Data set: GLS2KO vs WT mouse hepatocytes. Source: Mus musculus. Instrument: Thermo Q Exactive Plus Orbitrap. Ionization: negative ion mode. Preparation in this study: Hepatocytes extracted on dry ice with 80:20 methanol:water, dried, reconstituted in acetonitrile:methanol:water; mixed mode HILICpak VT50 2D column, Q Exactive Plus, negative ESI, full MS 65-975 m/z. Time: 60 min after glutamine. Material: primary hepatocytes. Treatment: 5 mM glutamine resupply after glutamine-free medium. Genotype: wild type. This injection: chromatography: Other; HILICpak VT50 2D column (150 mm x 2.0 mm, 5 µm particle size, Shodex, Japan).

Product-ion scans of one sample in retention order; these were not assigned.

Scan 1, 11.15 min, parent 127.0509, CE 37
126.9055:999 127.0515:10

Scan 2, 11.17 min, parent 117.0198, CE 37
73.0297:999 57.0979:119 61.1187:117 77.3491:111 98.1542:109

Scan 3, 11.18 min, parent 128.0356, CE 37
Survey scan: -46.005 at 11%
128.0360:999 72.4012:124 64.0774:104 56.8588:103 97.6032:102 104.7918:100 56.7785:93 108.5087:93 100.7604:93 95.3890:92

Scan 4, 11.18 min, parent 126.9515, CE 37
126.9054:999

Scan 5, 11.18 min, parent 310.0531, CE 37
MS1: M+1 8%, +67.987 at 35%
102.0565:999 112.9860:933 170.0448:889 131.0832:804 126.9055:788 174.0772:703 83.9985:469 175.0588:417 83.0941:404 187.1647:388

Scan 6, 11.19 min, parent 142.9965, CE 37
75.0089:999 71.0354:522 97.3889:113 67.1028:93 93.5679:88 52.7241:86 124.6096:81 83.4409:80 51.1659:69

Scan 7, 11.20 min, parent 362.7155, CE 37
362.7161:999 126.9054:857 167.7034:61 153.2612:49 209.6558:46 308.3664:46

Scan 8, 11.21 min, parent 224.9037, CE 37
126.9055:999 100.4884:17 104.3588:16 72.2051:15 145.5198:15 214.2118:15 114.2571:14 156.1982:14

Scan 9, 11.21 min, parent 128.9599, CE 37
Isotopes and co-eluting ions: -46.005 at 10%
71.2240:999 65.1309:809 118.8903:769

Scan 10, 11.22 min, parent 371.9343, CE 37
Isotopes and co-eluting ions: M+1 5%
126.9055:999

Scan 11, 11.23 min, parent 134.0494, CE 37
134.0479:999 107.0366:355 111.0487:51 70.9057:43

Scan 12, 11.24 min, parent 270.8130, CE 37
126.9056:999 72.2739:21 56.3664:13 261.2977:11 81.1433:11 113.7331:11 137.0594:11

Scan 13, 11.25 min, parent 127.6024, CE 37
52.0129:999

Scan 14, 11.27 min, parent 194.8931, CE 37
126.9054:999 75.0089:62 194.8933:39 129.0202:24 99.0092:16 159.0304:14

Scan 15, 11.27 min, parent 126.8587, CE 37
126.9054:999 127.0482:8

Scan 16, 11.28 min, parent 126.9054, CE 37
126.9054:999

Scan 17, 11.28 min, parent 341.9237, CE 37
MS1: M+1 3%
126.9055:999 71.5642:119 50.1450:30 64.8397:26

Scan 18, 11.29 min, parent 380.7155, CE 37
126.9054:999 380.7160:116

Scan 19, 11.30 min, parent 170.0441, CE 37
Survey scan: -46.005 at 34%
102.0563:999 74.9243:46 154.1595:45 103.0178:43

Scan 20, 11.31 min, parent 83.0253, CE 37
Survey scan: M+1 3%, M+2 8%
83.0254:999 71.2319:185 53.4372:46 54.8549:44 52.9117:43 68.4439:41

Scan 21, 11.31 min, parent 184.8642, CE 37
126.9054:999 184.8647:429 159.0091:24 92.8787:21

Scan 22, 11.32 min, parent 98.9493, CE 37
98.9492:999 82.9544:47 71.1049:6

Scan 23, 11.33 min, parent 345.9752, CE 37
100.9464:999 172.0408:214 122.1887:201 72.3406:196

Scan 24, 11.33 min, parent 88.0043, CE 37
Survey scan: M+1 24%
60.9478:999 83.4836:976 64.6755:944 78.3951:909 51.9085:885 67.6864:823

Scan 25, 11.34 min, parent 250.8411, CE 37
100.9464:999 250.8413:220 126.9055:141 237.8521:14 105.0466:13 72.9160:12 67.0733:12 77.9257:12 121.0071:12 84.9515:12

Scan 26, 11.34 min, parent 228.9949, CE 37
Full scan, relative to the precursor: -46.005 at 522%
85.0300:999 102.8541:908 170.0828:873 78.9944:737

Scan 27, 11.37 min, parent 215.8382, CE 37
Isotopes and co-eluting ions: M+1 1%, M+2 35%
215.8384:999 126.9054:473 72.4147:23 122.7649:13 58.3399:12 67.6384:12 111.7667:12

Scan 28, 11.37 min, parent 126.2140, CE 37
126.2150:999 102.4537:565 119.2218:515 58.3668:469 54.0909:451

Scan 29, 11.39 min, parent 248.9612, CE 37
98.9494:999 126.9054:118 112.9862:52

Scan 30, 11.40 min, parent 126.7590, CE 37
126.9054:999

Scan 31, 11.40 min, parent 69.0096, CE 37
69.0096:999 51.2709:494 51.9596:462

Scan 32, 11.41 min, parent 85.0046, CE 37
85.0045:999 72.3977:988 66.6822:544

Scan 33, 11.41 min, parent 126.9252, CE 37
126.9054:999 127.0496:8

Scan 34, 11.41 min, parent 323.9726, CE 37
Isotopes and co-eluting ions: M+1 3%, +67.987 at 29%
126.9054:999 251.9528:30 84.6528:24 163.7777:22 84.2219:21 113.2116:20 162.9139:19

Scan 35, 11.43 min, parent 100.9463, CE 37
100.9464:999 84.9515:41 57.0346:6

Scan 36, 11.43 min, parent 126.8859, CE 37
126.9054:999 127.0517:6

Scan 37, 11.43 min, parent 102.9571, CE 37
59.0139:999 51.5670:41 67.4540:40 99.2461:40 97.2576:40 60.1168:37 53.5931:36 86.4171:36 52.5724:34

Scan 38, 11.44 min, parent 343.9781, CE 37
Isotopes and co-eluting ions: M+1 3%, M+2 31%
98.9494:999 210.8882:72 69.7628:72 131.4400:70 123.9010:63

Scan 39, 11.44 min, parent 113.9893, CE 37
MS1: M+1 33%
50.8261:999 51.5706:879

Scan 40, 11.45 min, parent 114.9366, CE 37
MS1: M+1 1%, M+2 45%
114.9366:999 71.9549:37 81.9537:16 70.1479:15

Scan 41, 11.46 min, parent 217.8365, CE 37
217.8367:999 126.9055:400 130.4261:30 113.3486:30 144.3279:29 107.3368:26 53.0627:26

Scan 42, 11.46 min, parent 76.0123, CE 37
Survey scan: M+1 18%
76.0125:999 74.0307:135 52.0536:134 56.8586:126 61.6148:126 60.3749:126 64.2781:124 63.2164:119 50.3355:118 58.3219:117 55.4630:116 70.5663:114 54.1138:114 61.4637:113 50.3404:112 55.9425:111 61.7837:110 57.9265:109

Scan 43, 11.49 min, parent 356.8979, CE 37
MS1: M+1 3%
126.9054:999 72.0193:73 72.0158:48 326.1560:38 354.0037:32 305.0194:31 57.9232:28

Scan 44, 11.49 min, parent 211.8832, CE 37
126.9055:999 211.8822:44 110.4010:35 63.1572:33 97.2282:29 53.8089:28 99.9179:28 87.2455:27

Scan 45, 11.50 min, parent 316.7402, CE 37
316.7405:999 126.9055:175 112.9859:142 72.7858:21 156.7060:16 87.7871:14 63.1368:14 135.6493:13

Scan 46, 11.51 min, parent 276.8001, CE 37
126.9055:999 276.8004:853

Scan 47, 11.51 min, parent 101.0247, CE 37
84.9514:999

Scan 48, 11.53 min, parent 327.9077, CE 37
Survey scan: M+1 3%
126.9054:999 71.7279:17 93.8373:11 147.1822:10 54.1146:10

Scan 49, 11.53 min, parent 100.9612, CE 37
84.9514:999

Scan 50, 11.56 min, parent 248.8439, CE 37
98.9493:999 248.8440:155 126.9055:119 112.9861:46

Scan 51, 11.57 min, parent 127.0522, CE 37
126.9055:999 127.0492:6

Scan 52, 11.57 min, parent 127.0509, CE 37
126.9054:999 127.0495:8

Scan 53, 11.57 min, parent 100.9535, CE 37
84.9515:999

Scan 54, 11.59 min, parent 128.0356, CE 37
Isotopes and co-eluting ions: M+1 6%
128.0355:999 72.6023:227 57.5070:121 62.8340:120 100.1191:120 53.6581:120 88.3736:111 64.1028:110 68.5304:98

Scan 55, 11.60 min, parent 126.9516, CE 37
126.9055:999

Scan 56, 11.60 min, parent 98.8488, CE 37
82.9545:999

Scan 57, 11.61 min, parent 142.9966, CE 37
75.0090:999 71.8833:121 135.0022:77 118.0929:57

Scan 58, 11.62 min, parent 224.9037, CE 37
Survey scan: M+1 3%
126.9055:999 71.0375:78 71.0334:25 100.9469:19 224.9039:17

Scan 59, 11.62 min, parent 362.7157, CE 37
362.7162:999 126.9057:661 291.9839:47 137.8434:45

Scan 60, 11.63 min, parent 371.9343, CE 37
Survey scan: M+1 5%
126.9055:999

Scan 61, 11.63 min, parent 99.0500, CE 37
82.9546:999

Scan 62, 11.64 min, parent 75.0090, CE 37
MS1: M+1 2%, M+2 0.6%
75.0090:999 72.9934:82

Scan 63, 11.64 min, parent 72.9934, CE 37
72.9932:999 63.5788:498

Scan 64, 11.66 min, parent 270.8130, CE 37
126.9055:999 270.8125:21 72.2753:13 250.3387:11 135.5133:11

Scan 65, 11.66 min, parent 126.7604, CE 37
126.9054:999 127.0481:7

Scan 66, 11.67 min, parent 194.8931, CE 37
126.9055:999 194.8931:35

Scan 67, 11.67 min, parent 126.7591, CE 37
126.9054:999 127.0487:7

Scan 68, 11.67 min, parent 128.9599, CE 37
105.4428:999 91.8624:796 60.4120:781

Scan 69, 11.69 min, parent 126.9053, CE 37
126.9054:999

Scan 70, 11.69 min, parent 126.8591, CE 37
126.9053:999

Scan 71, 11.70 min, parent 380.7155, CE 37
126.9054:999 380.7161:113

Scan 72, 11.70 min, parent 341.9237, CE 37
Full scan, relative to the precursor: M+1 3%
126.9054:999 71.5673:154 112.4284:36 321.2265:35 302.8979:33 63.7567:30

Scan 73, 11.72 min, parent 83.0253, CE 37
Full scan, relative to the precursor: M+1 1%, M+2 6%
83.0254:999 72.2725:119 61.2712:48

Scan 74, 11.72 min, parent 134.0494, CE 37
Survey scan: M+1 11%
134.0478:999 107.0367:309 114.1301:38 79.0069:38 87.8925:36
